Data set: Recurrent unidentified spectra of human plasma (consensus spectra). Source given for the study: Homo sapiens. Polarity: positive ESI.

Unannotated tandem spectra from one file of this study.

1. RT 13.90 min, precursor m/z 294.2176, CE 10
132.1018: 1%, 248.0052: 1%, 248.2120: 1%, 252.9585: 1%, 253.0031: 14%, 253.9971: 2%, 271.0135: 4%, 272.0130: 1%, 277.2162: 4%, 294.2175: 100%

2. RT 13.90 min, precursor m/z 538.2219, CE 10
187.0713: 1%, 440.2538: 3%, 538.2216: 100%

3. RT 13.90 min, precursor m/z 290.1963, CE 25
57.0701: 16%, 72.0810: 59%, 98.0966: 65%, 126.0914: 84%, 128.1071: 21%, 140.1071: 44%, 144.1020: 19%, 156.1020: 22%, 158.0812: 64%, 166.8665: 25%, 172.0968: 73%, 182.1540: 77%, 184.1696: 100%, 186.1125: 80%, 200.1646: 42%, 226.1801: 24%, 228.1594: 32%, 243.9143: 19%

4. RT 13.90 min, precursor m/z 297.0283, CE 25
84.9598: 7%, 181.0172: 16%, 184.0043: 12%, 199.0277: 96%, 200.0312: 4%, 204.9332: 15%, 214.9176: 14%, 217.0383: 27%, 222.9439: 9%, 223.0277: 76%, 232.9281: 100%, 241.0383: 52%, 250.9386: 80%, 251.9243: 4%, 256.2634: 15%, 269.0332: 17%, 275.0802: 10%, 287.0438: 9%

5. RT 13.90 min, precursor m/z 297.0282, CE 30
84.9598: 21%, 165.9938: 9%, 176.9383: 12%, 181.0172: 17%, 184.0043: 36%, 186.9227: 6%, 199.0278: 100%, 202.0148: 11%, 203.0228: 6%, 204.9332: 27%, 214.9176: 9%, 217.0383: 28%, 222.9438: 17%, 223.0277: 88%, 232.9281: 67%, 241.0383: 62%, 250.9387: 51%, 256.2634: 13%

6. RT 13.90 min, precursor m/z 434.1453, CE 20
60.0443: 2%, 72.0807: 2%, 87.0551: 2%, 89.0596: 1%, 104.1067: 2%, 120.0808: 11%, 133.0857: 2%, 258.9958: 3%, 368.1280: 6%, 382.1155: 4%, 391.1306: 5%, 392.8154: 2%, 410.8252: 2%, 416.2571: 5%, 417.2591: 1%, 425.1395: 8%, 426.1343: 2%, 434.1449: 100%

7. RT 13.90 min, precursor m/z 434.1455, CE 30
60.0446: 12%, 72.0809: 7%, 87.0554: 17%, 88.0394: 4%, 89.0598: 7%, 102.0550: 5%, 120.0808: 100%, 121.0842: 7%, 133.0859: 5%, 216.0978: 4%, 258.9960: 5%, 294.0922: 9%, 317.0948: 14%, 359.1134: 3%, 368.1285: 11%, 382.1161: 7%, 391.1303: 6%, 434.1444: 9%

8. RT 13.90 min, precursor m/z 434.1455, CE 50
60.0444: 11%, 70.0287: 4%, 72.0808: 3%, 84.0444: 14%, 87.0553: 12%, 88.0393: 3%, 89.0596: 2%, 102.0549: 8%, 120.0807: 100%, 121.0841: 7%, 177.1020: 2%, 254.0447: 6%, 272.0554: 4%, 282.0394: 3%, 300.0500: 3%, 344.0915: 3%, 364.1332: 2%, 383.0873: 3%

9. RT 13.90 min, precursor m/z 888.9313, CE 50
70.0640: 100%, 72.0797: 49%, 84.0433: 13%, 84.0797: 21%, 96.0433: 5%, 98.0590: 8%, 101.0699: 7%, 110.0702: 18%, 115.0855: 5%, 120.0797: 12%, 126.0539: 24%, 129.1012: 26%, 138.0539: 22%, 144.0645: 21%, 155.0805: 6%, 173.1274: 10%, 186.0751: 10%, 201.1224: 6%

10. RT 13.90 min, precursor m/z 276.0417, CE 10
57.0701: 12%, 71.0857: 15%, 210.9505: 2%, 211.9753: 4%, 219.0764: 3%, 229.9860: 8%, 234.0262: 2%, 234.9925: 100%, 235.9956: 6%, 246.0073: 3%, 253.0029: 44%, 254.0111: 6%, 264.0174: 2%, 276.0412: 80%

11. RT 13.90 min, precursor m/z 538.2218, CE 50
72.0812: 10%, 84.0447: 15%, 86.0968: 12%, 95.0607: 15%, 110.0716: 20%, 122.0716: 17%, 166.0614: 11%, 239.1796: 9%, 331.2172: 8%, 348.2434: 73%, 349.2484: 10%, 366.2539: 17%, 376.2383: 14%, 394.2489: 100%, 395.2525: 18%, 412.2591: 23%, 422.2434: 12%, 440.2543: 11%

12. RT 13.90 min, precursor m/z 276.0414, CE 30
55.9346: 10%, 56.9650: 4%, 57.0701: 11%, 71.0857: 8%, 84.9599: 3%, 99.9871: 4%, 105.0336: 24%, 117.9977: 4%, 149.9764: 3%, 167.9869: 100%, 168.9898: 3%, 181.9663: 3%, 197.0122: 3%, 211.9767: 24%, 222.9913: 3%, 226.8936: 3%, 229.9871: 41%, 241.0020: 8%

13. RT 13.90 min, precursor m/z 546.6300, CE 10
201.1232: 6%, 510.3043: 1%, 546.6297: 100%

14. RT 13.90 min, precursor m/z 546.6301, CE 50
84.0444: 10%, 84.0807: 15%, 86.0964: 100%, 87.0995: 4%, 102.0547: 4%, 104.1071: 6%, 129.1021: 22%, 130.0498: 7%, 131.0813: 10%, 136.0756: 12%, 146.9815: 5%, 147.0763: 5%, 157.1332: 8%, 159.0764: 5%, 173.1282: 5%, 215.1390: 4%, 230.1500: 6%, 265.1180: 4%

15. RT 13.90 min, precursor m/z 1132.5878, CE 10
178.2273: 3%, 274.0914: 6%, 383.0129: 2%, 618.2396: 2%, 958.0617: 2%, 981.5386: 6%, 1035.5568: 43%, 1035.8888: 77%, 1036.2242: 66%, 1036.5598: 38%, 1036.8928: 14%, 1043.5084: 2%, 1126.5898: 7%, 1126.9268: 2%, 1127.2537: 10%, 1132.5898: 100%

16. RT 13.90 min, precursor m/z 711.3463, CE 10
72.0807: 4%, 274.0922: 11%, 292.1021: 10%, 509.2670: 23%, 509.6017: 16%, 509.9347: 7%, 653.1263: 29%, 653.3269: 55%, 653.5274: 53%, 653.7283: 35%, 653.9275: 22%, 654.1291: 7%, 654.3284: 6%, 676.6442: 13%, 676.9789: 11%, 677.3147: 4%, 693.3918: 7%, 711.3442: 100%

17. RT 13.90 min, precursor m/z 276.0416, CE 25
55.9346: 4%, 57.0701: 16%, 71.0857: 15%, 99.9871: 6%, 105.0337: 12%, 117.9977: 6%, 167.9869: 96%, 181.9663: 3%, 211.9767: 64%, 222.9912: 5%, 229.0283: 4%, 229.9871: 100%, 230.9902: 5%, 234.9927: 13%, 241.0019: 11%, 253.0033: 7%, 254.0111: 4%, 276.0413: 8%

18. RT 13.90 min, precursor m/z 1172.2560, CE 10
274.0918: 3%, 1075.2233: 56%, 1075.5576: 100%, 1075.8915: 91%, 1076.2256: 49%, 1076.5590: 18%, 1172.2576: 86%

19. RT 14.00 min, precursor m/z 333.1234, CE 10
135.0024: 1%, 204.0652: 1%, 333.1232: 100%

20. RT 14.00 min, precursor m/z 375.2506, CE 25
72.0791: 1%, 80.9464: 2%, 82.9432: 1%, 90.9751: 2%, 224.9385: 1%, 232.9275: 3%, 245.9240: 1%, 249.1087: 1%, 250.9381: 2%, 264.8720: 1%, 282.8822: 1%, 333.8517: 2%, 334.1585: 2%, 335.1660: 2%, 351.8248: 1%, 353.1993: 1%, 375.2504: 100%

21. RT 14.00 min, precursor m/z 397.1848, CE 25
60.0443: 3%, 86.0964: 100%, 87.0997: 4%, 110.0712: 15%, 130.0648: 2%, 141.0657: 2%, 159.0915: 4%, 228.0977: 2%, 296.1505: 16%, 297.1538: 2%, 306.1191: 4%, 316.1290: 3%, 324.1454: 28%, 325.1488: 4%

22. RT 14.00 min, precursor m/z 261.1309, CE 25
237.9083: 3%, 255.9188: 1%, 261.1308: 100%

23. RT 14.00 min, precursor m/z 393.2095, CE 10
149.0225: 1%, 324.8929: 1%, 369.9288: 2%, 393.2092: 100%

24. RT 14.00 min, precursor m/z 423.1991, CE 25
423.1987: 100%

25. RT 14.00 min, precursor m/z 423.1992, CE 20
423.1988: 100%

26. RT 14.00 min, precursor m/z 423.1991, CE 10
423.0919: 1%, 423.1986: 100%

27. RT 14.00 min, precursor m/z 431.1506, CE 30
86.0966: 6%, 87.0555: 4%, 88.0395: 3%, 89.0599: 3%, 120.0810: 100%, 121.0842: 6%, 133.0860: 3%, 166.0864: 5%, 201.1235: 5%, 291.0971: 3%, 300.1029: 10%, 313.1105: 24%, 317.0949: 6%, 349.1027: 26%, 358.1176: 7%, 374.1385: 6%, 386.1646: 3%, 431.1507: 8%

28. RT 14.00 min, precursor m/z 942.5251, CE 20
229.1548: 41%, 357.2133: 14%, 440.2503: 18%, 458.2615: 12%, 485.2717: 15%, 493.2766: 10%, 511.2873: 45%, 514.2619: 26%, 529.2978: 22%, 568.3089: 15%, 603.3459: 25%, 678.3568: 19%, 679.3410: 14%, 696.3671: 86%, 697.3585: 25%, 714.3776: 100%, 715.3805: 17%, 942.5245: 18%

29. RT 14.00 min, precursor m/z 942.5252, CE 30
70.0656: 15%, 86.0969: 28%, 132.1023: 19%, 173.1288: 25%, 201.1236: 36%, 229.1549: 100%, 240.1346: 33%, 257.1247: 21%, 258.1450: 35%, 311.1716: 16%, 327.1664: 27%, 329.1821: 33%, 339.2028: 23%, 345.1770: 17%, 412.2192: 15%, 422.2396: 21%, 440.2503: 29%, 511.2877: 31%

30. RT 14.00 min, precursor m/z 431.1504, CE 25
86.0965: 3%, 87.0553: 3%, 89.0598: 3%, 120.0810: 100%, 121.0843: 7%, 133.0861: 4%, 166.0865: 5%, 187.0714: 3%, 201.1236: 5%, 300.1026: 8%, 313.1107: 8%, 317.0952: 5%, 349.1028: 30%, 358.1178: 16%, 374.1384: 12%, 386.1645: 4%, 387.1674: 3%, 431.1504: 51%

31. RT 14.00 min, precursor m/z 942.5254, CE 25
229.1549: 100%, 257.1247: 19%, 329.1821: 32%, 339.2029: 21%, 370.2087: 19%, 422.2398: 21%, 440.2505: 39%, 458.2614: 18%, 493.2771: 21%, 496.2516: 18%, 511.2875: 63%, 514.2620: 25%, 529.2981: 19%, 568.3090: 26%, 603.3459: 36%, 678.3569: 18%, 696.3672: 48%, 714.3778: 32%

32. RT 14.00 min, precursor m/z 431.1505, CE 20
120.0809: 28%, 121.0842: 2%, 133.0860: 1%, 166.0864: 1%, 187.0716: 1%, 201.1234: 1%, 300.1031: 1%, 317.0950: 1%, 349.1022: 7%, 358.1175: 9%, 374.1389: 5%, 386.1645: 2%, 387.1673: 1%, 408.1480: 1%, 415.2535: 3%, 422.1454: 2%, 423.1387: 1%, 431.1503: 100%

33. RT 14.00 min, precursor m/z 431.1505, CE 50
84.0446: 17%, 86.0966: 31%, 87.0555: 6%, 88.0396: 5%, 102.0551: 14%, 103.0545: 6%, 120.0810: 100%, 121.0842: 7%, 213.0708: 5%, 220.0786: 7%, 310.1071: 5%, 328.1178: 9%, 338.1024: 4%, 342.0970: 4%, 356.1127: 8%, 360.1082: 4%, 407.1235: 8%, 425.1342: 5%

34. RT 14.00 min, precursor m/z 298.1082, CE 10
220.1308: 17%, 221.1343: 1%, 256.2635: 2%, 264.1206: 1%, 279.2319: 3%, 280.2351: 1%, 298.1084: 100%

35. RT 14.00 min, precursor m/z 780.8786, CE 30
72.0812: 27%, 84.0447: 24%, 86.0968: 62%, 101.0712: 45%, 187.0715: 37%, 200.1031: 100%, 201.0872: 59%, 218.1137: 60%, 240.0980: 36%, 257.1245: 13%, 300.1555: 35%, 311.1351: 14%, 312.1192: 12%, 328.1616: 35%, 329.1456: 21%, 387.1871: 13%, 456.2088: 11%, 555.2811: 12%

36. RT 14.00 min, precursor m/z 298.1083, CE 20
194.1151: 3%, 220.1308: 100%, 221.1343: 6%, 256.2634: 5%, 279.2321: 3%, 298.1085: 56%

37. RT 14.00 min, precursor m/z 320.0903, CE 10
242.1126: 3%, 286.1026: 2%, 303.0632: 1%, 320.0900: 100%

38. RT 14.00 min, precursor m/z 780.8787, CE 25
72.0812: 19%, 84.0447: 14%, 86.0968: 43%, 101.0713: 37%, 187.0716: 31%, 200.1032: 96%, 201.0872: 56%, 218.1137: 100%, 240.0981: 31%, 257.1245: 19%, 300.1554: 37%, 328.1616: 44%, 329.1455: 32%, 346.1722: 24%, 387.1874: 19%, 417.2093: 19%, 456.2082: 15%, 555.2792: 22%

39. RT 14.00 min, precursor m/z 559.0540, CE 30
70.0654: 24%, 84.0447: 21%, 84.0811: 11%, 86.0967: 51%, 101.0712: 31%, 102.0552: 11%, 116.0708: 100%, 117.0740: 5%, 129.0660: 6%, 129.1025: 13%, 171.1130: 7%, 197.1286: 55%, 198.1322: 6%, 203.1028: 34%, 215.1392: 30%, 225.1235: 16%, 241.0820: 5%, 353.1817: 14%

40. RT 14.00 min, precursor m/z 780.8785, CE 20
86.0968: 19%, 101.0712: 18%, 187.0715: 15%, 200.1031: 51%, 201.0872: 30%, 218.1137: 100%, 240.0981: 14%, 257.1245: 16%, 300.1555: 26%, 328.1616: 31%, 329.1455: 22%, 346.1721: 29%, 387.1875: 18%, 400.1824: 11%, 417.2092: 29%, 456.2086: 12%, 555.2779: 25%, 573.2876: 12%

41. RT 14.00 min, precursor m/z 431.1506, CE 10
120.0809: 1%, 415.2540: 1%, 431.1504: 100%

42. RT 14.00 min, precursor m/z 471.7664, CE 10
70.0654: 3%, 173.1286: 3%, 201.1235: 9%, 229.1547: 100%, 230.1583: 11%, 414.2346: 7%, 458.2609: 4%, 462.7606: 2%, 471.7661: 15%

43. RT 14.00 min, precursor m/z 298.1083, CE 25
57.0697: 3%, 67.0540: 2%, 69.0697: 2%, 71.0854: 3%, 81.0697: 4%, 83.0854: 2%, 85.0284: 7%, 95.0855: 5%, 97.1009: 2%, 109.1011: 5%, 194.1151: 5%, 198.1486: 3%, 220.1308: 100%, 221.1342: 7%, 239.1279: 2%, 253.0869: 2%, 256.2634: 9%, 298.1088: 27%

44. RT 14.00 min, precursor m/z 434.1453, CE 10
120.0807: 2%, 258.9955: 1%, 288.9220: 1%, 317.1956: 1%, 392.8153: 2%, 410.8264: 2%, 416.2572: 3%, 417.1764: 1%, 434.1448: 100%

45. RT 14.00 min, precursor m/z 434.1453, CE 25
60.0446: 11%, 72.0809: 8%, 87.0554: 12%, 89.0598: 8%, 104.1070: 4%, 120.0808: 77%, 121.0841: 4%, 133.0860: 8%, 258.9962: 7%, 294.0921: 5%, 317.0946: 13%, 368.1284: 21%, 382.1160: 22%, 391.1310: 21%, 416.2571: 6%, 425.1397: 21%, 426.1340: 6%, 434.1449: 100%

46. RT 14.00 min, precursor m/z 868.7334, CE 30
70.0655: 67%, 86.0968: 5%, 102.0553: 10%, 110.0715: 4%, 120.0810: 23%, 127.0504: 6%, 145.0611: 6%, 169.1337: 6%, 197.1287: 4%, 199.0717: 4%, 203.1028: 100%, 204.1064: 7%, 244.1658: 4%, 256.0929: 6%, 350.1711: 7%, 400.1459: 3%, 468.2455: 5%, 512.2711: 3%

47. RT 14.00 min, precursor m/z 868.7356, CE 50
60.0434: 4%, 70.0642: 100%, 84.0435: 9%, 84.0798: 8%, 86.0955: 21%, 99.0544: 4%, 102.0540: 17%, 110.0703: 27%, 120.0799: 33%, 127.0493: 5%, 129.1013: 10%, 143.1170: 5%, 145.0599: 5%, 155.0806: 12%, 199.0704: 6%, 203.1018: 22%, 256.0920: 4%, 268.1648: 4%

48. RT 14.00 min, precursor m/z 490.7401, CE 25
70.0652: 3%, 86.0968: 9%, 173.1286: 4%, 178.2315: 2%, 252.2686: 3%, 266.9589: 8%, 385.6722: 5%, 390.6820: 2%, 412.1850: 6%, 425.1925: 2%, 434.1977: 24%, 434.6979: 8%, 468.7265: 23%, 469.2284: 11%, 469.7310: 2%, 481.7357: 3%, 482.2331: 3%, 490.7397: 100%

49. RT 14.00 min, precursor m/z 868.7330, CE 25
70.0656: 32%, 102.0554: 5%, 120.0812: 13%, 127.0506: 4%, 145.0611: 4%, 169.1338: 6%, 197.1287: 6%, 203.1030: 100%, 204.1067: 7%, 256.0931: 5%, 274.1038: 2%, 350.1712: 9%, 400.1462: 2%, 418.1569: 3%, 503.2454: 2%, 512.2717: 3%, 513.2305: 3%, 531.2411: 2%

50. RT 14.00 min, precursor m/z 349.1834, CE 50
56.9634: 23%, 80.9463: 5%, 82.9433: 6%, 84.9584: 34%, 91.0530: 9%, 102.9690: 11%, 105.0324: 9%, 120.9794: 7%, 176.9377: 10%, 192.9096: 5%, 197.0111: 10%, 210.9203: 6%, 215.0217: 6%, 256.0987: 5%, 257.1064: 6%, 258.8647: 20%, 276.8753: 15%, 349.1830: 100%

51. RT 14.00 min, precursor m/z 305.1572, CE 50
55.9333: 18%, 56.9637: 59%, 84.9587: 100%, 91.0532: 10%, 102.9693: 22%, 105.0324: 16%, 120.9797: 10%, 130.0641: 23%, 130.9318: 11%, 148.9426: 12%, 163.8847: 16%, 176.9377: 12%, 181.8954: 28%, 182.8380: 11%, 194.9483: 17%, 198.8979: 9%, 226.8933: 15%, 305.1569: 94%

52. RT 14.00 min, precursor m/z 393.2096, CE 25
80.9462: 1%, 91.0528: 2%, 149.0219: 1%, 248.8996: 1%, 253.8801: 2%, 266.9099: 1%, 268.0174: 1%, 310.8458: 1%, 320.8298: 1%, 322.2524: 2%, 324.9311: 1%, 326.9249: 1%, 328.9194: 1%, 329.1773: 1%, 338.8404: 1%, 347.1023: 1%, 369.9293: 1%, 393.2094: 100%

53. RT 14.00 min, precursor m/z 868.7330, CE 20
70.0657: 16%, 102.0553: 2%, 120.0812: 7%, 145.0613: 3%, 169.1338: 2%, 197.1287: 4%, 203.1030: 100%, 204.1068: 7%, 256.0931: 4%, 274.1039: 2%, 350.1712: 11%, 361.1351: 3%, 418.1566: 2%, 503.2459: 2%, 512.2711: 4%, 513.2300: 4%, 531.2414: 4%, 868.7399: 3%

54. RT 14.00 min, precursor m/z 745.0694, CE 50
60.0449: 9%, 70.0656: 63%, 84.0448: 63%, 84.0812: 79%, 86.0969: 92%, 101.0714: 48%, 102.0554: 22%, 110.0717: 82%, 116.0710: 100%, 129.0663: 14%, 129.1026: 58%, 197.1288: 25%, 203.1029: 20%, 207.1497: 9%, 215.1393: 40%, 225.1239: 11%, 240.1346: 12%, 267.1091: 13%

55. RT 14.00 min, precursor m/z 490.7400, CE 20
86.0965: 2%, 178.2320: 1%, 266.9589: 4%, 376.6659: 1%, 379.0831: 2%, 434.1976: 6%, 434.6988: 2%, 468.7267: 7%, 469.2269: 4%, 481.7353: 1%, 490.7395: 100%

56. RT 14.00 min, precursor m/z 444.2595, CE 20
80.9479: 3%, 123.1170: 4%, 162.0759: 2%, 202.1074: 49%, 203.1105: 2%, 228.1235: 2%, 284.1857: 2%, 308.9864: 1%, 333.8609: 3%, 359.0279: 2%, 376.9744: 2%, 444.2590: 100%

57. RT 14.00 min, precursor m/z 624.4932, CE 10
614.8155: 1%, 614.9870: 1%, 617.4905: 2%, 622.4869: 2%, 624.4936: 100%

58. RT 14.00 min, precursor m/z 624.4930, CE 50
70.0655: 70%, 83.0606: 9%, 84.0447: 63%, 84.0811: 50%, 86.0968: 100%, 101.0712: 18%, 102.0553: 52%, 110.0716: 98%, 129.0659: 10%, 129.1025: 46%, 131.1180: 9%, 155.0816: 17%, 156.0771: 15%, 173.0924: 33%, 183.1495: 10%, 201.0870: 13%, 215.1391: 11%, 241.0822: 9%

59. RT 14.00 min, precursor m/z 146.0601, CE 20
84.9597: 2%, 118.0651: 60%, 121.9662: 3%, 122.0192: 20%, 146.0601: 100%

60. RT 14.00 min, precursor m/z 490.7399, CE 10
379.0840: 1%, 490.7396: 100%

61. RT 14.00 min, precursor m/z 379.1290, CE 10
181.0224: 1%, 310.9810: 3%, 315.8854: 2%, 333.1231: 2%, 335.1387: 4%, 337.1804: 2%, 337.2048: 1%, 337.9389: 6%, 338.9480: 3%, 352.0077: 1%, 355.1920: 1%, 355.7998: 2%, 355.8723: 1%, 355.9495: 16%, 356.8978: 2%, 356.9542: 2%, 361.1178: 6%, 379.1284: 100%

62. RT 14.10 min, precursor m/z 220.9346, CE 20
56.9646: 5%, 84.9596: 7%, 89.0596: 10%, 90.9765: 100%, 97.9912: 7%, 114.9714: 18%, 116.0018: 15%, 134.0124: 25%, 137.9874: 12%, 156.9691: 5%, 157.0171: 7%, 157.0282: 6%, 162.0073: 5%, 174.9849: 21%, 175.0277: 18%, 176.9718: 6%, 193.0030: 6%, 198.0008: 36%

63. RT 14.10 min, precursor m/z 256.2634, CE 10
214.9176: 1%, 232.9280: 1%, 256.2634: 100%

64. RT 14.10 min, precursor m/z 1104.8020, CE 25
70.0636: 8%, 136.0742: 16%, 182.0799: 40%, 239.1016: 36%, 259.1020: 10%, 296.1228: 14%, 353.1438: 8%, 440.1761: 28%, 887.9723: 15%, 888.2232: 11%, 888.4724: 5%, 981.0044: 6%, 981.2560: 10%, 981.5043: 5%, 1100.7980: 12%, 1101.0508: 5%, 1101.3005: 9%, 1104.8066: 100%

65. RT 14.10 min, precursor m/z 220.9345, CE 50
55.0539: 9%, 55.9341: 34%, 56.9645: 100%, 67.0539: 8%, 72.9368: 7%, 79.0539: 8%, 81.0696: 7%, 84.9594: 25%, 90.9474: 10%, 91.0539: 14%, 102.9700: 8%, 105.0696: 11%, 114.9713: 10%, 116.0016: 13%, 134.0123: 25%, 174.9848: 64%, 175.0276: 9%, 198.0008: 11%

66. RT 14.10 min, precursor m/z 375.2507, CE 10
80.9460: 1%, 289.9504: 1%, 310.8982: 1%, 328.8856: 1%, 333.8518: 1%, 333.9522: 1%, 334.1583: 5%, 334.1797: 1%, 334.8735: 1%, 335.1664: 3%, 351.8252: 1%, 352.1134: 1%, 352.8318: 1%, 352.8580: 3%, 352.9242: 1%, 354.0502: 1%, 370.8682: 2%, 375.2502: 100%

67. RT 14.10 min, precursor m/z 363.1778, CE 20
80.9477: 1%, 90.9767: 2%, 158.9641: 2%, 175.0340: 1%, 290.1830: 1%, 294.8771: 1%, 315.1569: 2%, 333.1670: 1%, 333.2053: 2%, 338.9905: 1%, 339.2199: 1%, 363.1777: 100%

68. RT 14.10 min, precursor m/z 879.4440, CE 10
204.0850: 9%, 274.0906: 100%, 275.0941: 11%, 292.1012: 87%, 293.1046: 9%, 454.1544: 7%, 607.6629: 4%, 607.9974: 4%, 766.1561: 13%, 766.4068: 21%, 766.6572: 20%, 766.9082: 13%, 806.6698: 26%, 806.9203: 48%, 807.1706: 44%, 807.4207: 29%, 807.6712: 15%, 879.4437: 98%

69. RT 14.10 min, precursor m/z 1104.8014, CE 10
1094.5435: 1%, 1104.8054: 100%

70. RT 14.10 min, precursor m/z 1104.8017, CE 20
80.9433: 7%, 132.9825: 2%, 134.9985: 6%, 182.0772: 2%, 239.0989: 3%, 440.1758: 5%, 1101.0555: 2%, 1104.8040: 100%

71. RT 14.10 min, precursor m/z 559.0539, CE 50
70.0654: 49%, 84.0447: 72%, 84.0810: 49%, 86.0967: 100%, 87.1001: 5%, 101.0712: 34%, 102.0552: 19%, 110.0715: 50%, 116.0708: 75%, 129.0660: 12%, 129.1024: 39%, 141.0660: 6%, 197.1286: 33%, 203.1029: 14%, 215.1391: 20%, 225.1234: 9%, 240.1343: 8%, 267.1092: 7%

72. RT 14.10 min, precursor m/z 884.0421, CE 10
136.0722: 10%, 182.0779: 45%, 183.0812: 4%, 239.0995: 31%, 296.1211: 12%, 353.1429: 19%, 440.1751: 40%, 441.1785: 10%, 848.0288: 13%, 848.2287: 15%, 848.4294: 11%, 848.6294: 6%, 880.4396: 6%, 880.6397: 12%, 880.8400: 13%, 881.0411: 13%, 881.2412: 7%, 884.0425: 100%

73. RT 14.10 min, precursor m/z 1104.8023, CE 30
70.0610: 40%, 72.0767: 27%, 136.0718: 52%, 165.0510: 16%, 182.0774: 100%, 193.0935: 17%, 239.0991: 79%, 240.1305: 14%, 259.1003: 28%, 296.1209: 28%, 337.1476: 13%, 353.1423: 16%, 382.1685: 14%, 440.1750: 29%, 497.1970: 14%, 887.9705: 12%, 981.0027: 15%, 1104.8083: 23%

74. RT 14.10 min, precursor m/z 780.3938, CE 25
72.0806: 17%, 86.0962: 42%, 120.0653: 7%, 126.0546: 8%, 129.1021: 48%, 185.1646: 100%, 186.0756: 7%, 186.1682: 8%, 191.1024: 8%, 204.0864: 9%, 213.1595: 73%, 214.1631: 7%, 316.1136: 13%, 319.1975: 20%, 342.2020: 14%, 429.1984: 9%, 528.2653: 12%, 590.3156: 7%
